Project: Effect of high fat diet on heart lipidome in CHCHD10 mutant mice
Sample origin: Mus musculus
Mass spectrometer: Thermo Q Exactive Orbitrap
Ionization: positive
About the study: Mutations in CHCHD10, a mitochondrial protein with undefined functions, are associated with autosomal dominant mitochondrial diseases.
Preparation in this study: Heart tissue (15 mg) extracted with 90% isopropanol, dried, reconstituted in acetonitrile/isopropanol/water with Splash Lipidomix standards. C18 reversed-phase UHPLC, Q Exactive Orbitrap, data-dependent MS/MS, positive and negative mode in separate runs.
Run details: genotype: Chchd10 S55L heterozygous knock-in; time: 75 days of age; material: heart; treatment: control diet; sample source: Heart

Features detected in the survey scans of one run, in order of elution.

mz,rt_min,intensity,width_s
657.5071,21.25,1.4e6,16
774.6367,21.25,1.4e6,11
673.4796,21.25,6.6e5,20
699.4956,21.25,5.6e5,8
860.6378,21.25,5.2e5,8
622.6132,21.25,3.9e5,8
729.6000,21.25,2.9e5,7
858.6362,21.25,2.9e5,11
735.5331,21.25,2.8e5,7
891.6556,21.27,7.2e5,6
604.6017,21.27,6.4e5,9
822.6725,21.27,5.4e5,11
656.6161,21.27,3.7e5,7
719.5582,21.29,1.1e6,12
802.7652,21.29,6.8e5,5
704.6171,21.29,5.0e5,7
697.5753,21.29,4.0e5,7
728.5982,21.29,3.7e5,22
754.6548,21.29,3.7e5,14
515.4125,21.29,3.4e5,14
683.4995,21.31,6.2e6,9
607.4695,21.31,3.1e6,8
1160.0015,21.31,1.4e6,7
569.5138,21.31,1.3e6,8
878.6984,21.31,1.0e6,9
670.5353,21.31,6.7e5,7
287.2365,21.31,5.5e5,8
812.6143,21.33,5.2e6,5
1186.0176,21.33,5.2e6,8
714.6026,21.33,4.3e6,8
768.5532,21.33,4.0e6,5
746.5692,21.33,3.7e6,5
744.5531,21.33,3.3e6,5
808.6199,21.33,3.2e6,9
759.6365,21.33,2.7e6,5
792.5523,21.33,2.3e6,5
794.5683,21.33,2.3e6,5
836.6145,21.33,1.7e6,5
784.6214,21.33,1.4e6,8
361.2731,21.33,1.4e6,9
